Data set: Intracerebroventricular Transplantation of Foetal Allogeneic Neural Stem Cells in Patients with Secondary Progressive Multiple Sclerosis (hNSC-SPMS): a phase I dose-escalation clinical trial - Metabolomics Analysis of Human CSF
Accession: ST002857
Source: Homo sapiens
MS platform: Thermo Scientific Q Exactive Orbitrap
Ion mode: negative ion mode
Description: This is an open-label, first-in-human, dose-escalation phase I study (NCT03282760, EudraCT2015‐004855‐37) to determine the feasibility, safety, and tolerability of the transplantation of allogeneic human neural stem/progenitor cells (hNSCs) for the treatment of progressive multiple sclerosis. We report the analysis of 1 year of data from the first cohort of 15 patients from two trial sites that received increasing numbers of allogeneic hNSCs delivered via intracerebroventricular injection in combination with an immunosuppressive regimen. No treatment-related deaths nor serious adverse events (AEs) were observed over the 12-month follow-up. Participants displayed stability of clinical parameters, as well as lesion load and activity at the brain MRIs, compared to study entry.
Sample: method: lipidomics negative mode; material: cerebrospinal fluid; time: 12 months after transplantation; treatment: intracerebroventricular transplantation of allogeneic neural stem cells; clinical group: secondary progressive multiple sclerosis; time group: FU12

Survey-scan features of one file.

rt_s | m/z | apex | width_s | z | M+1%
200 | 251.1403 | 1.2e4 | 3 | - | -
201 | 329.0219 | 4.8e4 | 25 | - | -
201 | 202.0981 | 1.6e4 | 30 | - | -
201 | 787.5979 | 1.5e4 | 3 | - | -
201 | 226.1083 | 1.5e4 | 27 | - | -
201 | 283.0289 | 1.2e5 | 27 | 1 | 17
201 | 344.9994 | 5.8e4 | 28 | 1 | 19
201 | 157.0973 | 5.8e4 | 48 | - | -
201 | 201.0614 | 5.2e4 | 33 | - | -
201 | 344.0388 | 5.2e4 | 28 | - | -
201 | 377.9855 | 4.1e4 | 27 | - | -
201 | 195.1134 | 3.8e4 | 54 | - | -
201 | 194.9813 | 3.7e4 | 22 | - | -
201 | 191.9834 | 3.4e4 | 46 | - | -
201 | 379.0040 | 3.0e4 | 26 | - | -
201 | 180.1023 | 2.9e4 | 44 | - | -
201 | 165.0660 | 2.5e4 | 44 | - | -
201 | 394.9818 | 2.3e4 | 27 | - | -
201 | 172.9934 | 2.0e4 | 25 | - | -
201 | 166.0977 | 1.7e4 | 37 | - | -
201 | 125.0708 | 1.6e4 | 25 | - | -
201 | 316.9792 | 1.4e4 | 7 | - | -
201 | 321.0506 | 1.3e4 | 26 | - | -
201 | 286.2029 | 1.1e4 | 4 | - | -
202 | 222.9769 | 4.0e4 | 25 | - | -
202 | 353.3430 | 3.4e4 | 8 | - | -
202 | 563.4689 | 3.3e4 | 3 | - | -
202 | 159.0140 | 2.8e4 | 32 | - | -
202 | 790.5625 | 2.0e4 | 3 | - | -
202 | 965.1972 | 1.9e4 | 16 | - | -
202 | 188.9712 | 1.7e4 | 21 | - | -
202 | 194.0929 | 1.6e4 | 27 | - | -
202 | 242.1398 | 1.2e4 | 49 | - | -
202 | 896.1915 | 6.8e4 | 4 | - | -
202 | 898.1873 | 5.2e4 | 4 | 1 | 57
202 | 840.5770 | 4.1e4 | 4 | 1 | 68
202 | 177.9675 | 2.2e4 | 24 | - | -
202 | 203.0592 | 1.5e4 | 19 | - | -
202 | 199.0458 | 1.4e4 | 6 | - | -
202 | 184.0096 | 1.1e4 | 18 | - | -
202 | 189.1027 | 1.0e4 | 15 | - | -
203 | 833.1907 | 9.3e4 | 4 | 1 | 76
203 | 815.1803 | 5.5e4 | 5 | 1 | 75
203 | 816.5770 | 5.1e4 | 3 | 1 | 47
203 | 869.1668 | 5.0e4 | 5 | 1 | 64
203 | 1042.2446 | 2.8e4 | 4 | 1 | 96
203 | 441.0180 | 2.6e4 | 24 | - | -
203 | 954.1242 | 1.6e4 | 4 | - | -
203 | 1026.1641 | 1.4e4 | 14 | - | -
203 | 427.0026 | 1.2e4 | 5 | - | -
203 | 267.1355 | 1.1e4 | 5 | - | -
203 | 259.1220 | 1.0e4 | 6 | - | -
203 | 237.0287 | 2.8e4 | 26 | - | -
203 | 364.9886 | 1.4e4 | 20 | - | -
203 | 223.1085 | 1.4e4 | 33 | - | -
203 | 330.9838 | 1.3e4 | 25 | - | -
203 | 238.9898 | 4.4e4 | 30 | - | -
203 | 533.3525 | 4.0e4 | 29 | 1 | 45
203 | 229.9295 | 1.9e4 | 23 | - | -
203 | 150.0550 | 1.3e4 | 63 | - | -
203 | 199.0583 | 1.0e4 | 10 | - | -
204 | 360.9770 | 1.6e4 | 27 | - | -
204 | 501.4166 | 1.5e4 | 2 | - | -
204 | 194.1181 | 1.3e4 | 8 | - | -
204 | 156.9801 | 1.2e4 | 16 | - | -
204 | 361.0120 | 2.7e4 | 29 | - | -
204 | 241.1559 | 1.7e4 | 34 | - | -
204 | 511.3592 | 1.7e4 | 14 | - | -
204 | 669.1201 | 1.2e4 | 6 | - | -
204 | 386.9835 | 1.1e4 | 3 | - | -
204 | 192.1024 | 1.0e4 | 7 | - | -
204 | 303.0233 | 9.9e3 | 2 | - | -
205 | 237.9922 | 3.7e4 | 26 | - | -
205 | 842.5915 | 1.9e4 | 5 | - | -
205 | 284.9909 | 1.8e4 | 25 | - | -
205 | 265.1560 | 1.4e4 | 21 | - | -
205 | 380.0054 | 1.4e4 | 8 | - | -
205 | 203.9904 | 1.2e4 | 6 | - | -
205 | 877.1451 | 1.2e4 | 7 | - | -
205 | 148.0507 | 1.1e4 | 11 | - | -
205 | 139.0502 | 9.7e3 | 7 | - | -
205 | 367.3585 | 6.3e4 | 5 | 1 | 28
205 | 154.0976 | 1.6e4 | 59 | - | -
205 | 1027.1628 | 1.5e4 | 14 | - | -
205 | 160.0971 | 1.3e4 | 19 | - | -
205 | 395.0693 | 1.1e4 | 10 | - | -
205 | 243.0535 | 1.0e4 | 6 | - | -
205 | 789.6146 | 2.5e4 | 4 | 1 | 63
205 | 966.1977 | 1.8e4 | 15 | - | -
205 | 198.1243 | 1.4e4 | 31 | - | -
205 | 199.1084 | 1.4e4 | 71 | - | -
205 | 171.0768 | 1.1e4 | 11 | - | -
205 | 286.0030 | 1.1e4 | 14 | - | -
206 | 792.5776 | 2.7e4 | 4 | 1 | 41
206 | 381.0100 | 1.5e4 | 20 | - | -
206 | 627.5213 | 1.2e4 | 4 | - | -
206 | 304.9793 | 1.1e4 | 6 | - | -
206 | 596.1009 | 1.1e4 | 5 | - | -
206 | 182.1180 | 1.1e4 | 5 | - | -
206 | 180.0772 | 9.2e3 | 8 | - | -
206 | 821.5682 | 2.5e4 | 4 | - | -
206 | 1118.2625 | 1.6e4 | 2 | - | -
206 | 209.0929 | 1.5e4 | 35 | - | -
206 | 448.0832 | 1.0e4 | 5 | - | -
207 | 381.3741 | 2.7e4 | 5 | - | -
207 | 804.5778 | 2.0e4 | 4 | 1 | 74
207 | 211.1336 | 1.3e4 | 30 | - | -
207 | 147.0554 | 1.0e4 | 6 | - | -
207 | 519.3912 | 4.5e4 | 16 | - | -
207 | 844.6087 | 2.5e4 | 4 | 1 | 46
207 | 868.6081 | 2.2e4 | 4 | - | -
207 | 205.1593 | 1.1e4 | 22 | - | -
207 | 233.1296 | 9.4e3 | 3 | - | -
207 | 794.5479 | 9.2e3 | 2 | - | -
208 | 261.1458 | 2.0e4 | 74 | - | -
208 | 509.3620 | 3.9e4 | 12 | 1 | 35
208 | 141.0522 | 1.1e4 | 10 | - | -
208 | 200.1734 | 9.6e3 | 5 | - | -
208 | 376.1852 | 8.1e3 | 4 | - | -
209 | 347.9742 | 1.1e4 | 7 | - | -
209 | 346.0374 | 1.0e4 | 4 | - | -
209 | 534.4094 | 1.1e5 | 20 | - | -
209 | 198.1131 | 2.8e4 | 50 | - | -
209 | 318.9945 | 2.6e4 | 27 | - | -
209 | 254.9486 | 1.9e4 | 25 | - | -
209 | 520.3936 | 1.8e4 | 13 | - | -
209 | 243.9532 | 1.6e4 | 21 | - | -
209 | 774.5445 | 1.4e4 | 3 | - | -
209 | 235.1450 | 1.3e4 | 21 | - | -
209 | 178.9423 | 1.2e4 | 5 | - | -
209 | 475.3893 | 1.0e4 | 6 | - | -
209 | 184.1337 | 9.7e3 | 6 | - | -
209 | 145.0860 | 9.4e3 | 6 | - | -
209 | 214.1084 | 9.0e3 | 4 | - | -
210 | 535.4062 | 2.4e4 | 19 | - | -
210 | 189.9838 | 1.9e4 | 29 | - | -
210 | 203.9905 | 9.9e3 | 9 | - | -
210 | 316.9793 | 9.8e3 | 5 | - | -
210 | 536.3813 | 9.2e3 | 4 | - | -
210 | 656.5563 | 1.1e4 | 3 | - | -
210 | 593.3736 | 4.0e4 | 21 | 1 | 44
210 | 395.3898 | 1.6e4 | 6 | - | -
210 | 171.0142 | 1.2e4 | 39 | - | -
210 | 196.0975 | 1.2e4 | 57 | - | -
210 | 267.1356 | 1.0e4 | 3 | - | -
210 | 229.1443 | 1.0e4 | 18 | - | -
210 | 238.1560 | 9.9e3 | 4 | - | -
210 | 259.0676 | 9.2e3 | 6 | - | -
210 | 280.1670 | 8.7e3 | 3 | - | -
211 | 156.0657 | 1.3e4 | 63 | - | -
211 | 241.1194 | 1.2e4 | 58 | - | -
211 | 131.0702 | 9.9e3 | 17 | - | -
211 | 142.0193 | 8.6e3 | 4 | - | -
211 | 846.6236 | 1.7e4 | 6 | 1 | 74
211 | 185.0301 | 1.2e4 | 12 | - | -
211 | 232.9979 | 9.8e3 | 8 | - | -
211 | 176.9596 | 8.8e3 | 5 | - | -
212 | 174.0013 | 2.9e4 | 66 | - | -
212 | 199.0458 | 1.5e4 | 29 | - | -
212 | 146.0812 | 1.3e4 | 50 | - | -
212 | 418.3263 | 1.1e4 | 14 | - | -
212 | 270.2160 | 9.5e3 | 11 | - | -
212 | 202.1444 | 9.4e3 | 9 | - | -
212 | 327.1929 | 9.4e3 | 9 | - | -
213 | 140.0819 | 9.1e3 | 5 | - | -
213 | 142.0863 | 8.6e3 | 6 | - | -
213 | 223.3759 | 2.6e4 | 3 | - | -
213 | 222.6790 | 1.3e4 | 3 | - | -
213 | 286.2029 | 9.3e3 | 4 | - | -
213 | 204.1237 | 8.1e3 | 2 | - | -
213 | 222.6836 | 1.7e4 | 4 | - | -
213 | 137.0266 | 1.1e4 | 11 | - | -
214 | 551.0330 | 1.2e4 | 38 | - | -
214 | 395.0692 | 1.1e4 | 7 | - | -
214 | 195.0771 | 9.4e3 | 13 | - | -
214 | 547.4226 | 3.6e4 | 15 | - | -
214 | 208.9499 | 2.8e4 | 87 | - | -
214 | 337.2365 | 2.3e4 | 44 | - | -
214 | 185.0926 | 1.3e4 | 64 | - | -
214 | 196.1087 | 1.2e4 | 11 | - | -
214 | 271.2283 | 1.2e4 | 17 | - | -
214 | 143.9904 | 9.9e3 | 5 | - | -
214 | 200.1734 | 9.1e3 | 9 | - | -
214 | 165.0582 | 8.7e3 | 7 | - | -
215 | 871.6923 | 1.6e4 | 4 | - | -
215 | 261.0295 | 1.1e4 | 22 | - | -
215 | 226.1197 | 9.1e3 | 2 | - | -
215 | 251.1403 | 9.1e3 | 5 | - | -
215 | 208.0976 | 8.7e3 | 3 | - | -
216 | 285.2710 | 1.0e4 | 22 | - | -
216 | 162.0665 | 8.2e3 | 6 | - | -
216 | 380.0055 | 8.2e3 | 3 | - | -
216 | 627.5214 | 2.4e4 | 3 | - | -
216 | 207.0107 | 7.1e3 | 3 | - | -
216 | 259.0676 | 1.1e4 | 4 | - | -
216 | 243.1352 | 1.0e4 | 6 | - | -
217 | 199.0584 | 8.9e3 | 5 | - | -
217 | 162.9645 | 1.1e4 | 15 | - | -
217 | 606.4487 | 8.5e3 | 5 | - | -
217 | 253.0754 | 8.4e3 | 7 | - | -
